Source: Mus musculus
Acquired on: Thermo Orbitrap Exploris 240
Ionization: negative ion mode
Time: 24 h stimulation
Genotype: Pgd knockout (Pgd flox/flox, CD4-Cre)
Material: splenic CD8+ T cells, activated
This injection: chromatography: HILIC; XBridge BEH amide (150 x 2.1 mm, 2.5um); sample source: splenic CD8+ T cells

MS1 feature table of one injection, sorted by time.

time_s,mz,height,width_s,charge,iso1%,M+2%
416,356.982,7.1e5,21,-,-,-
416,127.944,6.9e5,16,-,-,-
416,462.989,6.5e5,28,-,-,-
416,331.480,5.1e5,23,-,-,-
416,327.486,4.8e5,24,-,-,-
416,464.986,4.8e5,26,-,-,-
416,460.992,4.1e5,33,-,-,-
416,382.485,2.2e5,24,-,-,-
416,383.483,2.0e5,21,-,-,-
416,466.983,1.9e5,26,-,-,-
416,436.487,1.7e5,19,-,-,-
416,408.986,1.7e5,21,-,-,-
416,384.482,1.6e5,17,-,-,-
416,300.984,1.5e5,26,-,-,-
416,381.486,1.4e5,21,-,-,-
416,838.007,1.4e5,36,-,-,-
416,490.489,1.3e5,28,-,-,-
416,836.010,1.2e5,14,1,65,-
416,181.051,1.1e5,10,-,-,-
416,488.492,1.1e5,20,-,-,-
416,695.999,9.6e4,18,1,16,-
416,513.995,8.9e4,23,-,-,-
416,233.950,8.2e4,45,-,-,-
416,838.672,8.1e4,25,1,20,-
416,385.480,7.6e4,24,-,-,-
416,836.675,7.6e4,14,3,104,-
416,492.486,6.8e4,17,1,38,26
416,487.493,6.5e4,20,-,-,-
416,140.972,6.5e4,18,-,-,-
416,360.975,5.9e4,19,-,-,-
416,568.996,5.8e4,10,-,-,-
416,839.338,5.6e4,37,-,-,-
416,468.980,5.5e4,20,-,-,-
416,439.483,5.5e4,18,-,-,-
416,545.489,5.4e4,13,1,51,-
416,501.653,5.1e4,16,-,-,-
416,623.997,5.1e4,19,-,-,-
416,594.499,4.7e4,19,-,-,-
416,541.495,4.5e4,15,-,-,-
416,834.013,4.5e4,17,1,84,-
416,328.983,4.3e4,16,-,-,-
416,412.980,4.2e4,23,-,-,-
416,622.998,4.2e4,19,-,-,-
416,658.666,4.1e4,11,-,-,-
416,386.479,3.9e4,17,-,-,-
417,489.490,1.5e5,26,-,-,-
417,695.333,1.1e5,15,1,16,52
417,542.494,5.3e4,21,-,-,-
417,195.972,4.3e4,20,-,-,-
418,146.967,2.7e5,28,-,-,-
418,304.978,1.5e5,24,-,-,-
418,516.991,7.2e4,34,-,-,-
418,129.941,6.2e4,26,-,-,-
418,141.973,5.5e4,26,-,-,-
418,496.327,5.0e4,12,-,-,-
418,278.477,4.5e4,16,-,-,-
418,87.974,4.3e4,13,-,-,-
418,195.982,3.9e4,20,-,-,-
419,250.977,8.2e5,34,-,-,-
419,199.970,6.0e5,32,-,-,-
419,91.967,5.9e5,30,-,-,-
419,180.947,2.2e5,33,-,-,-
419,458.995,1.1e5,23,1,39,-
419,274.483,9.8e4,27,-,-,-
419,496.993,8.3e4,15,-,-,-
419,146.028,7.0e4,11,-,-,-
419,359.977,6.0e4,17,-,-,-
419,406.989,4.8e4,16,-,-,-
419,195.981,3.8e4,21,-,-,-
420,127.944,7.2e5,10,-,-,-
420,176.953,3.6e5,45,-,-,-
420,302.981,3.5e5,28,-,-,-
420,358.978,2.6e5,26,-,-,-
420,252.974,2.4e5,30,-,-,-
420,463.987,1.9e5,27,-,-,-
420,231.953,1.4e5,37,-,-,-
420,410.983,1.4e5,20,-,-,-
420,176.039,9.8e4,12,-,-,-
420,277.478,8.6e4,29,-,-,-
420,307.974,8.4e4,17,-,-,-
420,438.484,8.2e4,25,-,-,-
420,229.956,8.2e4,23,-,-,-
420,227.691,8.1e4,6,-,-,-
420,428.318,6.2e4,14,-,-,-
420,196.973,5.1e4,26,-,-,-
420,428.984,4.7e4,14,-,-,-
420,692.671,4.6e4,15,1,43,-
420,571.991,4.5e4,16,-,-,-
420,481.321,4.4e4,10,-,-,-
420,201.967,4.0e4,28,-,-,-
421,246.983,7.3e5,37,-,-,-
421,354.984,6.8e5,26,-,-,-
421,355.983,5.6e5,20,-,-,-
421,178.950,4.9e5,31,-,-,-
421,110.917,4.4e5,30,-,-,-
421,409.985,4.3e5,26,-,-,-
421,357.980,3.0e5,21,-,-,-
421,332.479,2.2e5,24,-,-,-
421,498.324,1.9e5,14,-,-,-
421,498.990,1.9e5,14,-,-,-
